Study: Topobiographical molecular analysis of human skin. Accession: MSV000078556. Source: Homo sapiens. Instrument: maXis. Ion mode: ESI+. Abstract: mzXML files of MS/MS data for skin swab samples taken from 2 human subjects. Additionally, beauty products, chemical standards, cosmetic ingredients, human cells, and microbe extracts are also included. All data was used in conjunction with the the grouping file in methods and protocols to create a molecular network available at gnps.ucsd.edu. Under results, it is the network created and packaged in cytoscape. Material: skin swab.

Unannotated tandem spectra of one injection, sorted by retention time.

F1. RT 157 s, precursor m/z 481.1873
strong (>30%): 137.0583 315.1216
medium (5-30%): 122.0354 165.0724 192.0495 209.1260 210.0689 211.0697 221.0563 222.0692 243.1054 256.0668 266.0957 272.0936 283.0954 295.1440 297.1079 316.1240 328.1234 337.1118 451.1734 466.2321

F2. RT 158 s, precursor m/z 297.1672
strong (>30%): 177.0893 297.1660
medium (5-30%): 105.0309 106.0348 107.0473 109.0228 113.9599 123.0415 177.0229 184.0454 185.9735 190.0763 190.9902 191.0629 210.0154 213.0912 215.0556 217.0984 231.1270 274.0841 275.2552 279.2352

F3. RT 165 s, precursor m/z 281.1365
strong (>30%): 281.1355
medium (5-30%): 129.0680 129.0906 142.9473 152.0000 153.0534 160.0555 177.0891 179.1056 192.0331 193.0427 195.0284 197.0381 197.1163 207.0625 215.1549 248.1220 251.1243 263.1637 264.1767 265.1397 279.1199

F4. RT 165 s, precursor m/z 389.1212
strong (>30%): 389.1190
medium (5-30%): 192.0361 251.0419 341.0953 345.0440
weak (<5%): 144.0833 153.0927 156.0812 157.0414 165.0923 203.1378 215.0237 217.0810 247.0990 253.0852 268.1461 279.1068 299.1402 335.2020 342.1279 359.1173 374.0996

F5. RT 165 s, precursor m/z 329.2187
strong (>30%): 329.2167
medium (5-30%): 105.0308 149.0573 175.1213 327.2136
weak (<5%): 91.0511 116.0730 149.0850 154.0758 158.0900 159.1212 207.0641 208.1669 210.0587 257.0988 263.1236 267.2159 270.1764 291.1242 294.1772 312.1878 327.0845

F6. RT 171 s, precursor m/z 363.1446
strong (>30%): 105.0308 149.0202 163.0724 164.0757 167.0722 181.0842 189.0885 207.1001 285.1102 317.1360
medium (5-30%): 161.0555 166.0609 183.0731 190.0910 195.0866 207.0827 210.0606 241.0855 321.1115 331.1534 343.1531 361.1634

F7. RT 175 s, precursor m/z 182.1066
strong (>30%): 163.1318 182.1056
medium (5-30%): 107.0685 164.1341

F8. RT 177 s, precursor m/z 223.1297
strong (>30%): 223.1290
medium (5-30%): 121.0976 125.0144 128.0198 137.0967 143.0590 149.0268 151.0773 152.0473 153.0706 160.0770 173.1297 179.1402 181.1200 186.0712 190.0847 191.1442 205.0720 205.1189 207.1354 214.1217 215.1228

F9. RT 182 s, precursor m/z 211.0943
strong (>30%): 211.0919
medium (5-30%): 95.0786 106.0384 119.0845 123.0427 133.0981 134.0665 135.0789 140.1420 143.9950 149.0573 149.0923 150.0576 151.1115 165.0999 167.0445 167.0684 167.1113 177.0575 209.0792 209.1206 209.1549

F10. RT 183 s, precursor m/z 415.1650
strong (>30%): 245.0676 415.1606
medium (5-30%): 96.0425 131.0496 138.1089 153.0252 171.0335 177.0865 183.0312 189.0430 191.0384 209.0471 211.0979 227.0585 246.0687 259.0587 260.0624 263.0769 281.0889 290.1094 323.1189 413.1924

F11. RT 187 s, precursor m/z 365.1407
strong (>30%): 365.1354
weak (<5%): 115.0385 145.0466 149.0195 157.0564 163.0738 164.0752 187.1114 195.0117 196.1711 213.0139 243.0978 251.1437 256.0277 272.1089 291.2090 303.1561 306.0882 312.1563 314.0983 335.1765 345.1351

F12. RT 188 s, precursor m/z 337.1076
strong (>30%): 337.1033
medium (5-30%): 335.1804
weak (<5%): 106.0336 123.0835 127.0790 138.0972 147.0866 155.0695 159.0785 160.9925 183.1027 185.9519 192.1433 195.0978 221.0794 225.0351 225.1186 252.1025 283.1769 300.1313 319.1181 329.0209
